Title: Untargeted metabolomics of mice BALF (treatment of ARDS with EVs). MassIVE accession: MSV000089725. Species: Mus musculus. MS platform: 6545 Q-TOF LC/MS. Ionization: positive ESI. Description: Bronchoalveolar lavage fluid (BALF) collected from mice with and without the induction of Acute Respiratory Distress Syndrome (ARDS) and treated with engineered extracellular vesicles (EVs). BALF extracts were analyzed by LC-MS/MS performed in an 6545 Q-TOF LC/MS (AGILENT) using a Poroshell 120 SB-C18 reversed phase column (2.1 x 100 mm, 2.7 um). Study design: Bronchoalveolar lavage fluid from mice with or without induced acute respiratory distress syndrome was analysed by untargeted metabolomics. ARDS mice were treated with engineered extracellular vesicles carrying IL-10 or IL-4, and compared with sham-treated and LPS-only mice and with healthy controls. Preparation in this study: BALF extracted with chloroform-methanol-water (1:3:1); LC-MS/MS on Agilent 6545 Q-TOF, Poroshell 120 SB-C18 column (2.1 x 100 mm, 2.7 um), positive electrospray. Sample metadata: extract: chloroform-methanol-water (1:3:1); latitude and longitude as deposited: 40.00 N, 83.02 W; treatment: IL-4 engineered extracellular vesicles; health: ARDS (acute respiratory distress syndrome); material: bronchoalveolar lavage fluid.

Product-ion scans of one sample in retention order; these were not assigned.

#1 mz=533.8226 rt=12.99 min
[533.823, 100]
[177.111, 5]
[243.151, 3]
[190.116, 3]
[441.265, 2]
[199.128, 2]
[221.137, 2]
[353.213, 2]
[235.815, 2]
[530.237, 2]
[529.076, 2]
[133.088, 2]
[265.161, 1]
[287.177, 1]
[514.619, 1]
[523.043, 1]
[102.066, 1]
[529.044, 1]

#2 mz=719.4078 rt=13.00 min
[719.407, 100]
[89.058, 2]
[713.771, 2]
[689.043, 2]
[243.142, 2]
[295.190, 1]
[210.112, 1]
[683.722, 1]
[133.091, 1]
[666.240, 1]

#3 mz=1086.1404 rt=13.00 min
[1086.140, 100]
[1082.492, 2]
[353.221, 1]
[622.257, 1]

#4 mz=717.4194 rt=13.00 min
[717.421, 100]
[712.825, 2]
[706.819, 2]
[715.441, 2]
[696.740, 2]
[682.263, 2]
[626.870, 2]
[279.816, 1]
[697.417, 1]
[133.083, 1]
[697.059, 1]
[662.201, 1]
[710.384, 1]
[691.792, 1]
[711.398, 1]
[221.139, 1]
[635.381, 1]
[595.328, 1]

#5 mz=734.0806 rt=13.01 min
[734.079, 100]
[730.626, 2]
[726.026, 2]
[728.608, 2]
[593.273, 2]
[232.134, 2]
[427.127, 2]
[67.015, 1]
[448.260, 1]
[713.726, 1]
[719.073, 1]
[732.538, 1]
[706.719, 1]
[725.073, 1]
[680.570, 1]

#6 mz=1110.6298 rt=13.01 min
[1110.632, 100]
[1107.734, 2]

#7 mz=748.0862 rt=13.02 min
[748.086, 100]
[743.801, 2]
[746.331, 2]
[679.723, 2]
[737.256, 2]
[726.875, 1]
[726.419, 1]
[746.091, 1]
[741.755, 1]
[743.842, 1]
[526.407, 1]
[733.389, 1]
[686.237, 1]
[727.081, 1]
[635.872, 1]
[732.037, 1]

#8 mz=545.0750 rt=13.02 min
[545.075, 100]
[133.085, 5]
[89.060, 3]
[279.844, 2]
[199.126, 2]
[309.190, 2]
[523.419, 2]
[80.056, 2]
[534.542, 2]
[522.811, 2]
[243.148, 1]
[507.299, 1]
[540.299, 1]
[287.179, 1]
[177.114, 1]
[265.162, 1]
[523.063, 1]
[514.626, 1]

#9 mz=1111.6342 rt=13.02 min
[1111.133, 100]
[1111.634, 81]
[1111.987, 1]
[1111.382, 1]
[1112.047, 1]
[1111.879, 1]
[1111.932, 1]
[1111.014, 1]

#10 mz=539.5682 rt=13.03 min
[539.569, 100]
[419.254, 3]
[499.161, 3]
[301.843, 3]
[498.700, 3]
[316.845, 3]
[389.898, 2]
[265.163, 2]
[177.110, 2]
[146.094, 2]
[243.148, 2]
[484.783, 2]
[532.075, 1]
[463.120, 1]
[133.086, 1]
[521.197, 1]
[287.179, 1]
[447.888, 1]

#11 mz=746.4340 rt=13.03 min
[746.434, 100]
[726.422, 3]
[743.370, 2]
[738.489, 2]
[744.415, 2]
[744.251, 2]
[744.786, 2]
[734.533, 2]
[743.774, 2]
[73.063, 1]
[732.066, 1]
[739.480, 1]
[367.871, 1]
[727.073, 1]
[741.287, 1]
[716.449, 1]
[733.176, 1]
[740.754, 1]

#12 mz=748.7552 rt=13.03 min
[748.754, 100]
[747.005, 2]
[744.862, 2]
[746.750, 2]
[739.294, 2]
[744.262, 2]
[743.591, 2]
[711.888, 2]
[746.141, 2]
[595.745, 2]
[730.080, 1]
[696.919, 1]
[437.253, 1]
[734.404, 1]
[510.852, 1]
[745.002, 1]

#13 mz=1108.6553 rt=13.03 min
[1108.654, 100]
[1107.109, 2]
[1106.974, 2]
[1103.076, 1]
[753.400, 1]
[1100.617, 1]
[879.680, 1]
[89.056, 1]

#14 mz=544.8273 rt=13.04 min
[544.828, 100]
[221.136, 4]
[199.130, 3]
[133.084, 3]
[177.111, 3]
[455.954, 2]
[353.220, 2]
[243.148, 2]
[89.060, 2]
[419.756, 2]
[397.234, 2]
[294.850, 2]
[265.159, 2]
[434.211, 1]
[503.426, 1]
[202.851, 1]
[470.956, 1]
[288.181, 1]

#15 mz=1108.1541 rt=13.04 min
[1108.155, 100]
[1098.901, 2]
[1103.936, 2]
[131.069, 2]
[1106.517, 1]
[853.567, 1]

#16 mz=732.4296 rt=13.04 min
[732.427, 100]
[728.823, 3]
[726.176, 3]
[177.113, 3]
[522.637, 2]
[144.074, 2]
[726.421, 2]
[729.483, 2]
[166.087, 2]
[133.086, 1]
[223.121, 1]
[726.370, 1]
[463.250, 1]
[727.094, 1]
[659.564, 1]
[494.728, 1]
[603.322, 1]
[124.076, 1]

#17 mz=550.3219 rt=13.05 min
[550.323, 100]
[89.061, 4]
[538.288, 3]
[545.569, 3]
[287.164, 2]
[133.083, 2]
[309.843, 2]
[545.327, 2]
[531.667, 2]
[353.194, 2]
[412.268, 1]
[425.931, 1]
[505.945, 1]
[545.050, 1]
[452.258, 1]
[339.190, 1]
[331.199, 1]
[221.132, 1]

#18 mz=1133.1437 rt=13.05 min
[1133.146, 100]
[1130.004, 3]
[1130.434, 2]
[1127.097, 2]
[537.348, 1]
[1129.897, 1]
[1127.389, 1]

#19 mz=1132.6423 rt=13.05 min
[1132.644, 100]
[992.600, 1]
[1121.411, 1]
[1126.210, 1]

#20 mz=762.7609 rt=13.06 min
[762.762, 100]
[760.968, 2]
[760.465, 1]
[748.406, 1]
[702.082, 1]
[760.699, 1]
[747.225, 1]
[759.348, 1]
[728.556, 1]
[748.527, 1]
[754.557, 1]
[741.100, 1]
[759.044, 1]
[746.135, 1]
[742.762, 1]
[667.048, 1]
[696.832, 1]
[760.411, 1]

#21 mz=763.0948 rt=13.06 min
[763.096, 100]
[748.442, 1]
[760.318, 1]
[761.570, 1]
[760.678, 1]
[759.506, 1]
[599.572, 1]
[761.310, 1]
[713.328, 1]
[761.258, 1]
[710.954, 1]
[742.297, 1]
[696.764, 1]
[601.363, 1]

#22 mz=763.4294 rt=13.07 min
[763.428, 100]
[761.149, 2]
[761.289, 2]
[759.960, 2]
[758.799, 2]
[761.921, 2]
[759.651, 2]
[726.662, 2]
[758.356, 2]
[639.619, 2]
[759.264, 2]
[760.147, 1]
[760.050, 1]
[748.072, 1]
[748.422, 1]
[534.824, 1]

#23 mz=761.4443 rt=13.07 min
[761.442, 100]
[755.430, 4]
[757.003, 2]
[574.735, 2]
[759.120, 2]
[759.680, 2]
[755.862, 2]
[471.283, 1]
[741.416, 1]
[523.463, 1]
[706.071, 1]
[756.087, 1]
[294.821, 1]
[309.700, 1]
[133.082, 1]
[699.683, 1]
[691.487, 1]
[703.570, 1]

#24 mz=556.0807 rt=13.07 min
[556.084, 100]
[265.165, 2]
[485.297, 2]
[155.097, 2]
[243.813, 2]
[544.332, 2]
[279.839, 2]
[177.109, 1]
[188.105, 1]
[133.085, 1]
[309.163, 1]
[199.125, 1]
[484.939, 1]
[534.059, 1]
[545.281, 1]
[221.135, 1]
[309.137, 1]
[309.186, 1]

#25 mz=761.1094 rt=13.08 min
[761.108, 100]
[759.037, 2]
[189.107, 2]
[754.636, 2]
[756.037, 2]
[756.772, 2]
[730.713, 2]
[287.146, 2]
[265.155, 2]
[710.445, 2]
[177.124, 2]
[758.737, 1]
[616.834, 1]
[748.351, 1]
[740.751, 1]
[758.651, 1]
[683.375, 1]
[89.061, 1]

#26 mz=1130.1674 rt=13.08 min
[1130.164, 100]
[1035.205, 2]
[1126.779, 2]
[1116.968, 2]
[1100.145, 1]
[1066.355, 1]
[1114.387, 1]
[1035.338, 1]
[764.652, 1]

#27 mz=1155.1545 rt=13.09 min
[1155.159, 100]
[1145.880, 2]
[1148.748, 1]
[1153.475, 1]
[1152.321, 1]
[1116.530, 1]
[1040.842, 1]
[1145.803, 1]
[658.186, 1]

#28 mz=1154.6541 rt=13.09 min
[1154.655, 100]
[1144.511, 2]
[231.118, 1]
[1102.802, 1]
[1103.397, 1]

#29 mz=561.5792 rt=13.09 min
[561.578, 100]
[254.139, 4]
[403.220, 3]
[397.240, 3]
[310.194, 3]
[543.029, 2]
[430.994, 2]
[210.116, 2]
[397.208, 2]
[549.509, 2]
[221.133, 2]
[199.125, 2]
[545.806, 2]
[545.640, 2]
[549.789, 2]
[404.893, 2]
[537.124, 2]
[342.190, 2]

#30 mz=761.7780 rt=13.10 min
[761.777, 100]
[760.152, 3]
[89.058, 3]
[756.997, 3]
[709.525, 3]
[730.249, 3]
[711.551, 2]
[748.128, 2]
[748.479, 2]
[353.206, 2]
[758.473, 2]
[751.669, 2]
[758.738, 2]
[254.139, 2]
[758.387, 2]
[756.088, 1]
[221.133, 1]
[741.083, 1]

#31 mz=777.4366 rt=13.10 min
[777.437, 100]
[690.326, 2]
[766.386, 2]
[768.381, 2]
[759.443, 2]
[775.040, 2]
[742.400, 2]
[767.193, 2]
[387.232, 1]
[748.590, 1]
[763.331, 1]
[768.780, 1]
[755.765, 1]
[762.066, 1]
[760.405, 1]

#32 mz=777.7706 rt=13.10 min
[777.771, 100]
[771.745, 2]
[776.075, 2]
[762.754, 2]
[773.960, 2]
[674.085, 2]
[752.438, 2]
[773.606, 1]
[769.200, 1]
[768.506, 1]
[748.356, 1]
[736.764, 1]
[775.047, 1]
[366.705, 1]
[355.210, 1]
[711.200, 1]
[613.346, 1]

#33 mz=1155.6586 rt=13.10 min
[1155.658, 100]
[1153.192, 1]

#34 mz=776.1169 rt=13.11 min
[776.118, 100]
[762.341, 2]
[738.226, 2]
[761.627, 2]
[756.311, 2]
[89.060, 2]
[773.224, 2]
[653.069, 1]
[764.599, 1]
[521.558, 1]
[210.114, 1]
[772.992, 1]
[750.725, 1]
[758.300, 1]
[750.841, 1]
[674.639, 1]
[765.557, 1]
[769.429, 1]

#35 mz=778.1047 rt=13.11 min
[778.105, 100]
[775.625, 2]
[769.881, 2]
[775.504, 2]
[768.423, 2]
[772.759, 2]
[770.712, 2]
[746.931, 2]
[693.274, 1]
[765.433, 1]
[586.444, 1]
[776.164, 1]
[651.011, 1]

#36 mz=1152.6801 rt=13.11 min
[1152.684, 100]
[1146.211, 3]
[1149.727, 3]
[1150.866, 2]
[1132.939, 2]
[313.898, 2]
[1147.725, 1]
[1148.354, 1]
[1143.651, 1]
[133.086, 1]
[557.321, 1]
[1146.349, 1]

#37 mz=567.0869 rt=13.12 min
[567.085, 100]
[287.180, 4]
[221.135, 4]
[133.085, 3]
[265.172, 3]
[467.103, 3]
[563.068, 3]
[562.820, 2]
[89.058, 2]
[562.075, 2]
[73.066, 2]
[177.112, 2]
[478.289, 2]
[131.069, 2]
[309.188, 2]
[294.848, 2]
[356.257, 2]
[73.027, 2]

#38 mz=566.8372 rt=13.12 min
[566.839, 100]
[177.111, 4]
[562.071, 3]
[485.300, 3]
[155.101, 3]
[144.076, 3]
[562.341, 3]
[550.905, 3]
[529.313, 2]
[554.574, 2]
[562.701, 2]
[523.364, 2]
[353.221, 2]
[464.708, 2]
[545.074, 2]
[497.293, 2]
[324.195, 2]
[133.086, 2]

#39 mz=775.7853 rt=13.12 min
[775.784, 100]
[773.232, 3]
[772.675, 2]
[751.638, 2]
[773.170, 2]
[771.381, 2]
[769.279, 2]
[744.115, 2]
[767.492, 2]
[766.289, 2]
[741.021, 2]
[547.810, 2]
[632.670, 2]
[459.263, 2]
[81.032, 2]
[411.912, 1]
[459.446, 1]
[724.593, 1]

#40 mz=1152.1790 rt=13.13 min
[1152.178, 100]
[1148.623, 3]
[1147.254, 3]
[1149.351, 1]
[1059.551, 1]
[1111.352, 1]

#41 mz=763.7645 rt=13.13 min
[763.767, 100]
[762.111, 5]
[761.435, 4]
[760.229, 3]
[755.180, 3]
[762.014, 3]
[740.689, 3]
[761.352, 3]
[757.473, 3]
[760.631, 3]
[490.484, 3]
[584.930, 3]
[221.107, 3]
[80.057, 3]
[758.589, 2]
[692.333, 2]
[748.759, 2]
[87.976, 2]

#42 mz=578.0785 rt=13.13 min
[578.085, 100]
[323.862, 3]
[210.118, 3]
[561.559, 3]
[559.443, 2]
[566.046, 2]
[426.914, 2]
[80.054, 2]
[310.223, 2]
[515.306, 2]
[243.147, 2]
[257.808, 2]
[133.085, 1]
[573.330, 1]
[221.135, 1]
[448.918, 1]
[309.181, 1]
[491.299, 1]

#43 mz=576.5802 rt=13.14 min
[576.584, 100]
[563.477, 4]
[571.611, 4]
[561.307, 4]
[221.137, 4]
[561.551, 3]
[279.818, 3]
[557.324, 3]
[554.044, 3]
[545.083, 2]
[567.299, 2]
[572.071, 2]
[177.114, 2]
[545.024, 2]
[473.453, 2]
[554.713, 2]
[183.818, 1]
[428.478, 1]

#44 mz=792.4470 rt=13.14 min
[792.447, 100]
[788.345, 3]
[788.591, 2]
[783.736, 2]
[788.900, 2]
[789.556, 2]
[717.515, 2]
[790.637, 2]
[789.281, 2]
[673.930, 2]
[772.341, 1]
[790.145, 1]
[739.355, 1]
[785.911, 1]
[728.051, 1]
[73.060, 1]
[629.518, 1]
[679.415, 1]

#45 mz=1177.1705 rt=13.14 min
[1177.169, 100]
[1162.765, 2]
[1174.562, 1]
[1169.795, 1]

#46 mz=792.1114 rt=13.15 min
[792.115, 100]
[790.354, 2]
[790.493, 2]
[789.166, 2]
[779.117, 2]
[784.376, 2]
[717.899, 2]
[709.484, 2]
[786.768, 2]
[790.201, 2]
[783.650, 2]
[788.311, 2]
[776.406, 1]
[701.111, 1]
[785.427, 1]
[773.681, 1]
[784.872, 1]
[177.110, 1]

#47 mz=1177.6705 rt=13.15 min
[1177.672, 100]
[1175.062, 2]
[950.500, 2]
[1173.735, 2]
[1168.172, 1]
[1068.247, 1]

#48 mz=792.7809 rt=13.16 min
[792.779, 100]
[790.743, 3]
[791.218, 3]
[789.730, 3]
[788.271, 3]
[790.107, 3]
[755.721, 3]
[791.136, 3]
[788.480, 3]
[789.201, 3]
[750.520, 3]
[788.928, 3]
[790.661, 3]
[788.105, 3]
[783.556, 2]
[783.068, 2]
[749.679, 2]
[772.995, 1]

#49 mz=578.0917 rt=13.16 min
[578.093, 100]
[89.060, 3]
[345.867, 3]
[500.305, 2]
[280.178, 2]
[279.843, 2]
[80.055, 2]
[74.095, 2]
[455.953, 2]
[353.719, 2]
[540.317, 2]
[310.192, 2]
[529.814, 2]
[573.672, 2]
[575.016, 1]
[265.165, 1]
[407.026, 1]
[117.091, 1]

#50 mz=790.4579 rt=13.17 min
[790.460, 100]
[785.745, 3]
[787.975, 3]
[785.162, 3]
[788.064, 3]
[778.851, 3]
[783.177, 3]
[786.468, 3]
[788.589, 3]
[726.036, 3]
[783.067, 3]
[782.376, 3]
[785.326, 3]
[787.245, 2]
[669.366, 2]
[785.437, 2]
[708.603, 2]
[785.688, 2]

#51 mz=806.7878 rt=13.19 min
[806.788, 100]
[804.614, 2]
[800.884, 2]
[801.946, 2]
[804.239, 2]
[802.525, 2]
[805.266, 2]
[797.333, 2]
[309.176, 2]
[720.414, 2]
[765.209, 2]
[177.113, 1]
[784.791, 1]
[800.744, 1]
[724.729, 1]
[479.238, 1]
[740.733, 1]
[781.611, 1]

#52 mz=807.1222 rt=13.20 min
[807.121, 100]
[805.030, 5]
[804.167, 3]
[802.658, 3]
[805.596, 2]
[341.691, 2]
[802.119, 2]
[799.503, 2]
[800.807, 2]
[784.237, 2]
[804.024, 2]
[763.926, 1]
[800.107, 1]
[732.446, 1]
[792.119, 1]
[661.904, 1]
[573.277, 1]
[759.294, 1]

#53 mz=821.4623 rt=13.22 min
[821.463, 100]
[819.035, 3]
[793.054, 3]
[818.049, 3]
[771.493, 3]
[814.674, 3]
[817.778, 3]
[818.350, 3]
[814.777, 3]
[279.816, 3]
[818.821, 3]
[819.734, 3]
[813.707, 3]
[805.775, 3]
[773.815, 2]
[235.793, 2]
[814.306, 2]
[818.260, 2]

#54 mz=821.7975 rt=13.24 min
[821.797, 100]
[818.170, 3]
[819.513, 3]
[817.877, 3]
[802.872, 3]
[785.385, 3]
[819.405, 3]
[765.316, 3]
[781.555, 3]
[820.134, 3]
[818.708, 2]
[818.891, 2]
[795.881, 2]
[807.291, 2]
[211.119, 2]
[819.271, 1]
[807.318, 1]
[807.123, 1]

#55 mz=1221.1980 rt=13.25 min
[1221.198, 100]
[1054.394, 3]
[1217.489, 3]
[1216.802, 3]
[1219.004, 3]
[1217.840, 3]
[1211.646, 2]
[1219.171, 2]
[1219.290, 2]
[1213.707, 2]
[1127.215, 1]
[1215.061, 1]
[89.060, 1]
[1208.453, 1]
[1218.657, 1]

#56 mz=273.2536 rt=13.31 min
[273.256, 100]
[228.194, 62]
[255.060, 21]
[241.931, 21]
[256.165, 12]
[257.061, 10]
[242.127, 8]
[241.074, 6]
[228.142, 5]
[101.913, 3]
[240.994, 2]
[241.962, 2]

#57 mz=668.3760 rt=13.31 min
[668.375, 100]
[409.161, 82]
[282.203, 12]
[410.164, 4]
[654.176, 3]
[665.381, 3]
[662.976, 3]
[664.342, 3]
[283.202, 3]

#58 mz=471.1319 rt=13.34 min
[425.126, 100]
[185.012, 72]
[471.130, 69]
[245.048, 36]
[124.990, 30]
[98.975, 26]
[351.074, 17]
[305.065, 16]
[219.031, 13]
[133.086, 12]
[73.025, 11]
[263.057, 10]
[426.129, 9]
[105.051, 8]
[233.068, 8]
[123.982, 7]
[139.071, 7]
[80.054, 7]

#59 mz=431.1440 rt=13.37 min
[431.144, 100]
[311.087, 62]
[413.174, 22]
[390.387, 22]
[414.176, 19]
[415.018, 13]
[399.196, 10]
[239.063, 9]
[105.066, 8]
[241.109, 7]
[191.030, 6]
[409.303, 6]
[399.942, 5]
[291.074, 5]
[399.909, 5]
[263.062, 4]
[150.994, 4]
[294.027, 4]

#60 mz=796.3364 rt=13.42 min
[796.333, 100]
[409.163, 30]
[410.164, 20]
[640.704, 7]
[794.307, 7]
[756.977, 7]
[789.178, 7]
[789.088, 7]
[756.064, 6]
[733.188, 2]
[723.657, 2]
[734.334, 2]
[762.326, 2]
[409.760, 2]
[665.817, 1]
[791.124, 1]
[794.473, 1]
[794.435, 1]

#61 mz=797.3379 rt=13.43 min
[797.338, 100]
[795.426, 24]
[795.181, 23]
[793.287, 23]
[787.741, 22]
[778.763, 21]
[794.177, 21]
[661.583, 21]
[410.159, 21]
[793.824, 20]
[788.977, 20]
[795.822, 20]
[792.031, 20]
[794.651, 19]
[795.065, 17]
[785.889, 15]
[660.755, 14]
[411.163, 13]

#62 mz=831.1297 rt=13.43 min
[831.128, 100]
[828.087, 3]
[807.453, 3]
[826.332, 3]
[827.028, 3]
[787.951, 3]
[819.802, 3]
[823.885, 3]
[827.154, 2]
[464.278, 2]
[807.752, 2]
[828.953, 2]
[513.958, 1]
[735.209, 1]
[816.948, 1]
[419.144, 1]
[808.469, 1]
[787.552, 1]

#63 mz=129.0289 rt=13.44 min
[129.029, 100]
[100.932, 22]
[97.004, 21]
[109.022, 12]
[116.116, 3]
[102.940, 2]
[84.956, 2]
[111.043, 1]

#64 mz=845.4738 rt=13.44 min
[845.472, 100]
[837.615, 5]
[843.401, 3]
[843.862, 3]
[841.283, 3]
[841.928, 3]
[840.807, 3]
[804.342, 3]
[840.049, 3]
[839.789, 3]
[843.191, 3]
[833.100, 2]
[742.419, 2]
[808.905, 2]
[843.024, 2]
[758.158, 2]
[843.946, 2]
[843.649, 2]

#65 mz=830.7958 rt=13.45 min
[830.797, 100]
[828.614, 6]
[818.430, 4]
[827.633, 3]
[828.113, 3]
[825.159, 3]
[829.226, 3]
[827.816, 3]
[828.523, 3]
[823.998, 3]
[820.062, 3]
[826.194, 3]
[702.815, 3]
[815.528, 3]
[815.192, 3]
[824.888, 2]
[829.016, 2]
[828.395, 2]

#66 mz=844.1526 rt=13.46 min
[844.152, 100]
[842.607, 5]
[842.245, 5]
[837.807, 5]
[840.676, 4]
[814.356, 4]
[797.513, 4]
[705.615, 4]
[840.033, 2]
[837.348, 2]
[841.298, 2]
[840.620, 2]
[841.919, 2]
[775.556, 2]
[840.457, 2]
[794.610, 2]
[739.741, 2]
[838.147, 2]

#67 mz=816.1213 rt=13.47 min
[816.119, 100]
[814.385, 12]
[811.557, 8]
[814.487, 8]
[812.923, 7]
[812.286, 7]
[802.834, 6]
[812.019, 6]
[812.755, 6]
[813.642, 6]
[799.099, 6]
[813.912, 6]
[782.537, 5]
[706.684, 4]
[808.817, 4]
[814.120, 4]
[731.925, 4]
[133.082, 4]

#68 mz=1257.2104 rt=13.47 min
[1257.209, 100]
[1251.470, 5]
[649.381, 4]
[1252.753, 3]
[1251.781, 2]
[688.863, 1]
[1250.834, 1]
[1253.588, 1]
[1255.155, 1]

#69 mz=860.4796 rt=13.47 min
[860.480, 100]
[852.754, 3]
[858.333, 3]
[858.532, 3]
[857.687, 3]
[822.943, 3]
[830.264, 3]
[87.043, 3]
[857.081, 3]
[855.601, 3]
[725.094, 2]
[853.307, 2]
[851.650, 2]
[858.224, 2]
[751.132, 2]
[710.925, 1]
[85.063, 1]
[850.409, 1]

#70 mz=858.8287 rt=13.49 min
[858.830, 100]
[856.413, 4]
[857.283, 4]
[856.292, 3]
[851.662, 3]
[849.821, 3]
[813.550, 3]
[853.578, 3]
[841.022, 3]
[855.170, 2]
[748.528, 2]
[851.397, 2]
[851.366, 2]
[856.004, 2]
[853.150, 2]
[838.135, 2]
[839.132, 1]
[851.794, 1]

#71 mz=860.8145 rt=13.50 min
[860.814, 100]
[859.198, 7]
[859.309, 5]
[859.119, 4]
[858.999, 3]
[855.571, 3]
[857.819, 3]
[857.399, 3]
[847.393, 3]
[852.159, 3]
[851.041, 3]
[805.981, 2]
[851.087, 2]
[838.324, 2]
[688.622, 2]
[418.651, 2]
[808.269, 1]
[525.020, 1]

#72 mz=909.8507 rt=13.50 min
[909.848, 100]
[906.844, 5]
[906.765, 5]
[787.672, 5]
[907.608, 5]
[905.142, 5]
[899.695, 5]
[907.986, 5]
[906.574, 5]
[903.366, 5]
[897.924, 5]
[821.539, 3]
[875.049, 2]
[900.737, 2]
[741.920, 2]
[895.386, 2]
[774.609, 2]
[841.784, 2]

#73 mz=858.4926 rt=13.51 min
[858.492, 100]
[856.059, 6]
[855.345, 5]
[854.637, 4]
[855.285, 4]
[856.841, 4]
[856.631, 3]
[854.563, 3]
[855.177, 3]
[853.216, 3]
[840.649, 3]
[856.438, 3]
[845.401, 3]
[852.004, 3]
[364.258, 2]
[843.098, 2]
[846.180, 2]
[221.135, 2]

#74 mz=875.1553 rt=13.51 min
[875.156, 100]
[873.547, 2]
[873.150, 2]
[873.389, 2]
[871.081, 2]
[872.120, 2]
[873.262, 2]
[829.263, 2]
[845.731, 2]
[826.311, 2]
[724.937, 2]
[871.025, 2]
[864.658, 2]
[869.752, 1]
[873.077, 1]
[73.029, 1]
[841.754, 1]
[868.073, 1]
